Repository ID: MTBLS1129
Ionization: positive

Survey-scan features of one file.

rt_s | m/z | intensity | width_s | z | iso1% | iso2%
227 | 885.546 | 6.8e4 | 2 | 2 | 82 | -
227 | 598.032 | 5.5e4 | 2 | 3 | 89 | -
227 | 590.703 | 2.3e4 | 2 | 3 | 96 | -
227 | 888.027 | 1.9e4 | 2 | 2 | 83 | -
227 | 914.095 | 9.1e3 | 3 | - | - | -
227 | 761.913 | 7.8e3 | 3 | 2 | 51 | -
227 | 761.744 | 5.8e3 | 3 | 3 | 131 | -
227 | 592.353 | 5.5e3 | 3 | 3 | 110 | -
227 | 914.496 | 5.4e3 | 3 | - | - | -
227 | 762.247 | 5.3e3 | 2 | - | - | -
227 | 453.025 | 4.9e3 | 2 | - | - | -
227 | 579.350 | 4.9e3 | 2 | 3 | 94 | -
227 | 914.295 | 7.9e3 | 2 | - | - | -
227 | 512.325 | 6.0e3 | 3 | 3 | 81 | -
228 | 907.561 | 7.0e4 | 2 | 2 | 83 | -
228 | 612.708 | 5.7e4 | 2 | 3 | 86 | -
228 | 385.147 | 2.3e4 | 2 | 1 | 14 | -
228 | 605.378 | 2.1e4 | 2 | 3 | 100 | -
228 | 910.036 | 2.0e4 | 2 | 2 | 89 | -
228 | 599.699 | 1.5e4 | 2 | 3 | 85 | -
228 | 464.034 | 9.5e3 | 2 | 2 | 39 | -
228 | 462.799 | 7.5e3 | 2 | 2 | 61 | -
228 | 458.541 | 7.4e3 | 2 | 2 | 45 | -
228 | 463.051 | 6.9e3 | 2 | - | - | -
228 | 464.288 | 6.9e3 | 2 | - | - | -
228 | 458.794 | 6.7e3 | 2 | - | - | -
228 | 607.029 | 5.6e3 | 2 | 3 | 94 | -
228 | 618.032 | 5.4e3 | 2 | 3 | 80 | -
228 | 460.031 | 5.2e3 | 2 | - | - | -
228 | 474.057 | 1.4e4 | 3 | - | - | -
228 | 614.371 | 1.3e4 | 2 | 3 | 102 | -
228 | 527.000 | 6.4e3 | 2 | 3 | 83 | -
228 | 465.540 | 5.0e3 | 2 | - | - | -
228 | 781.484 | 4.8e3 | 2 | 2 | 57 | -
229 | 929.575 | 6.4e4 | 2 | 2 | 85 | -
229 | 627.381 | 5.5e4 | 2 | 3 | 87 | -
229 | 620.054 | 2.2e4 | 2 | 3 | 89 | -
229 | 932.053 | 2.0e4 | 2 | 2 | 81 | -
229 | 473.806 | 1.5e4 | 3 | 2 | 51 | -
229 | 475.043 | 1.5e4 | 2 | 2 | 42 | -
229 | 475.293 | 1.2e4 | 2 | - | - | -
229 | 758.567 | 1.2e4 | 18 | - | - | -
229 | 469.548 | 1.1e4 | 2 | 2 | 50 | -
229 | 469.799 | 1.0e4 | 2 | - | - | -
229 | 470.786 | 8.0e3 | 2 | 2 | 46 | -
229 | 471.038 | 6.9e3 | 2 | - | - | -
229 | 621.705 | 5.7e3 | 2 | 3 | 86 | -
229 | 474.779 | 5.6e3 | 2 | - | - | -
229 | 629.047 | 1.3e4 | 3 | 3 | 93 | -
229 | 951.588 | 6.4e4 | 2 | 2 | 96 | -
229 | 642.058 | 5.2e4 | 2 | 3 | 89 | -
229 | 484.814 | 2.5e4 | 2 | 2 | 52 | -
229 | 485.063 | 2.3e4 | 2 | - | - | -
229 | 486.049 | 2.1e4 | 2 | 2 | 42 | -
229 | 486.301 | 2.0e4 | 2 | - | - | -
229 | 634.729 | 1.9e4 | 2 | 3 | 100 | -
229 | 954.067 | 1.9e4 | 2 | 2 | 90 | -
229 | 480.806 | 1.5e4 | 2 | - | - | -
229 | 480.556 | 1.5e4 | 2 | 2 | 57 | -
229 | 476.297 | 6.5e3 | 2 | 2 | 49 | -
229 | 541.676 | 5.9e3 | 2 | 3 | 73 | -
229 | 485.565 | 5.3e3 | 2 | - | - | -
229 | 636.715 | 5.1e3 | 2 | - | - | -
230 | 481.793 | 9.3e3 | 2 | 2 | 54 | -
230 | 482.044 | 8.8e3 | 2 | 1 | 37 | -
230 | 485.786 | 5.5e3 | 2 | - | - | -
230 | 697.980 | 5.3e3 | 2 | - | - | -
230 | 871.974 | 2.7e4 | 2 | 2 | 61 | -
230 | 872.225 | 2.4e4 | 2 | - | - | -
230 | 871.725 | 1.3e4 | 2 | 1 | 70 | -
230 | 492.802 | 1.0e4 | 3 | 2 | 58 | -
230 | 239.966 | 7.6e3 | 10 | - | - | -
230 | 496.793 | 5.7e3 | 2 | - | - | -
230 | 697.780 | 5.3e3 | 2 | - | - | -
230 | 844.250 | 5.0e3 | 2 | - | - | -
230 | 973.599 | 5.9e4 | 2 | 2 | 97 | -
230 | 656.731 | 4.6e4 | 2 | 3 | 102 | -
230 | 496.070 | 3.8e4 | 2 | - | - | -
230 | 495.818 | 3.6e4 | 2 | 2 | 53 | -
230 | 497.055 | 2.8e4 | 2 | 2 | 47 | -
230 | 497.308 | 2.7e4 | 2 | 1 | 40 | -
230 | 491.563 | 2.0e4 | 2 | 2 | 51 | -
230 | 491.814 | 2.0e4 | 2 | - | - | -
230 | 976.077 | 1.7e4 | 2 | 2 | 90 | -
230 | 649.405 | 1.7e4 | 2 | 3 | 110 | -
230 | 493.049 | 9.6e3 | 2 | 1 | 42 | -
230 | 487.554 | 8.0e3 | 1 | - | - | -
230 | 496.572 | 7.6e3 | 2 | - | - | -
230 | 759.570 | 6.0e3 | 10 | - | - | -
230 | 556.352 | 5.8e3 | 2 | 3 | 77 | -
230 | 139.987 | 6.2e3 | 86 | - | - | -
231 | 995.613 | 5.8e4 | 2 | 2 | 92 | -
231 | 507.078 | 4.6e4 | 2 | - | - | -
231 | 671.409 | 4.5e4 | 2 | 3 | 107 | -
231 | 506.826 | 4.3e4 | 2 | 2 | 60 | -
231 | 508.313 | 3.1e4 | 2 | - | - | -
231 | 508.063 | 3.1e4 | 2 | 2 | 56 | -
231 | 502.820 | 2.1e4 | 2 | - | - | -
231 | 502.569 | 2.0e4 | 2 | 2 | 53 | -
231 | 664.078 | 1.7e4 | 2 | 3 | 99 | -
231 | 503.805 | 1.2e4 | 2 | 2 | 48 | -
231 | 658.397 | 1.1e4 | 2 | - | - | -
231 | 504.058 | 1.0e4 | 2 | - | - | -
231 | 498.559 | 9.5e3 | 2 | - | - | -
231 | 507.577 | 9.1e3 | 2 | - | - | -
231 | 507.801 | 6.3e3 | 2 | - | - | -
231 | 523.559 | 5.6e3 | 2 | - | - | -
231 | 676.731 | 5.3e3 | 2 | 3 | 80 | -
231 | 498.809 | 5.2e3 | 2 | - | - | -
231 | 494.303 | 5.1e3 | 2 | - | - | -
231 | 523.807 | 4.8e3 | 2 | - | - | -
231 | 998.090 | 1.7e4 | 2 | 2 | 90 | -
231 | 508.814 | 6.1e3 | 2 | - | - | -
231 | 519.069 | 3.7e4 | 2 | 2 | 56 | -
231 | 518.584 | 1.4e4 | 2 | - | - | -
231 | 515.064 | 1.0e4 | 2 | - | - | -
231 | 673.073 | 1.0e4 | 2 | 3 | 99 | -
231 | 519.822 | 8.8e3 | 2 | - | - | -
231 | 509.817 | 6.1e3 | 2 | - | - | -
231 | 534.815 | 5.4e3 | 1 | - | - | -
231 | 691.741 | 4.7e3 | 2 | - | - | -
232 | 518.084 | 5.7e4 | 2 | - | - | -
232 | 517.833 | 5.7e4 | 2 | 2 | 58 | -
232 | 686.081 | 4.1e4 | 2 | 3 | 96 | -
232 | 519.319 | 3.7e4 | 2 | - | - | -
232 | 513.827 | 2.3e4 | 3 | - | - | -
232 | 513.577 | 2.2e4 | 2 | 2 | 66 | -
232 | 678.755 | 1.4e4 | 3 | 3 | 107 | -
232 | 514.813 | 1.1e4 | 2 | 2 | 60 | -
232 | 518.807 | 6.3e3 | 2 | - | - | -
232 | 534.564 | 5.9e3 | 2 | - | - | -
232 | 505.311 | 5.4e3 | 2 | - | - | -
232 | 688.415 | 5.0e3 | 1 | - | - | -
232 | 529.092 | 7.4e4 | 2 | - | - | -
232 | 528.838 | 6.9e4 | 2 | 2 | 57 | -
232 | 530.326 | 4.7e4 | 2 | 1 | 36 | -
232 | 530.075 | 4.3e4 | 2 | 2 | 59 | -
232 | 700.758 | 3.9e4 | 2 | 3 | 102 | -
232 | 524.832 | 2.6e4 | 2 | - | - | -
232 | 524.583 | 2.6e4 | 2 | 2 | 57 | -
232 | 529.591 | 1.7e4 | 2 | - | - | -
232 | 525.820 | 1.2e4 | 2 | 2 | 51 | -
232 | 526.071 | 1.2e4 | 2 | 1 | 44 | -
232 | 693.431 | 1.1e4 | 2 | 3 | 115 | -
232 | 530.828 | 1.1e4 | 2 | - | - | -
232 | 545.572 | 6.8e3 | 2 | - | - | -
232 | 545.816 | 6.6e3 | 2 | - | - | -
232 | 525.334 | 6.5e3 | 2 | - | - | -
232 | 529.812 | 6.5e3 | 2 | - | - | -
232 | 516.315 | 6.2e3 | 3 | - | - | -
232 | 706.081 | 5.6e3 | 3 | 3 | 81 | -
233 | 393.224 | 6.3e3 | 3 | - | - | -
233 | 713.780 | 9.2e4 | 2 | 3 | 104 | -
233 | 539.845 | 7.8e4 | 2 | 2 | 68 | -
233 | 541.333 | 5.3e4 | 2 | 1 | 30 | -
233 | 541.083 | 4.9e4 | 2 | 2 | 59 | -
233 | 535.588 | 2.5e4 | 2 | 2 | 74 | -
233 | 541.835 | 1.1e4 | 2 | - | - | -
233 | 536.826 | 1.1e4 | 3 | 2 | 66 | -
233 | 708.106 | 9.4e3 | 3 | 3 | 139 | -
233 | 702.751 | 8.2e3 | 3 | - | - | -
233 | 527.323 | 7.4e3 | 2 | - | - | -
233 | 556.828 | 7.0e3 | 2 | - | - | -
233 | 536.340 | 5.9e3 | 2 | - | - | -
233 | 720.761 | 5.5e3 | 1 | 3 | 72 | -
233 | 709.121 | 4.7e3 | 1 | - | - | -
233 | 715.432 | 3.7e4 | 2 | 3 | 103 | -
233 | 535.839 | 2.8e4 | 2 | - | - | -
233 | 540.596 | 2.1e4 | 2 | - | - | -
233 | 537.077 | 1.2e4 | 2 | - | - | -
233 | 556.580 | 7.6e3 | 2 | - | - | -
233 | 717.094 | 6.8e3 | 2 | - | - | -
234 | 542.580 | 1.7e4 | 3 | - | - | -
234 | 542.831 | 1.1e4 | 3 | - | - | -
234 | 538.331 | 9.2e3 | 2 | - | - | -
234 | 722.780 | 9.2e3 | 2 | 3 | 113 | -
234 | 732.098 | 6.2e3 | 2 | - | - | -
234 | 550.854 | 8.6e4 | 2 | 2 | 71 | -
234 | 728.456 | 8.0e4 | 2 | 3 | 115 | -
234 | 552.339 | 6.2e4 | 2 | - | - | -
234 | 552.089 | 5.9e4 | 2 | 2 | 64 | -
234 | 730.109 | 3.4e4 | 2 | 3 | 98 | -
234 | 546.846 | 3.1e4 | 2 | - | - | -
234 | 551.603 | 2.5e4 | 2 | - | - | -
234 | 546.593 | 2.4e4 | 3 | 2 | 71 | -
234 | 552.841 | 1.5e4 | 2 | - | - | -
234 | 547.832 | 1.3e4 | 2 | 2 | 56 | -
234 | 548.084 | 1.2e4 | 3 | 1 | 55 | -
234 | 567.586 | 8.3e3 | 2 | 2 | 55 | -
234 | 547.346 | 7.6e3 | 2 | - | - | -
234 | 538.581 | 4.8e3 | 2 | - | - | -
234 | 750.439 | 6.0e3 | 2 | - | - | -
234 | 579.090 | 5.0e3 | 1 | - | - | -
235 | 743.132 | 7.6e4 | 2 | 3 | 114 | -
235 | 563.348 | 7.3e4 | 2 | 1 | 31 | -
235 | 563.097 | 6.4e4 | 2 | 2 | 68 | -
235 | 562.610 | 3.3e4 | 2 | - | - | -
235 | 744.785 | 3.2e4 | 2 | 3 | 111 | -
235 | 557.853 | 3.0e4 | 2 | - | - | -
235 | 557.602 | 2.6e4 | 2 | 2 | 70 | -
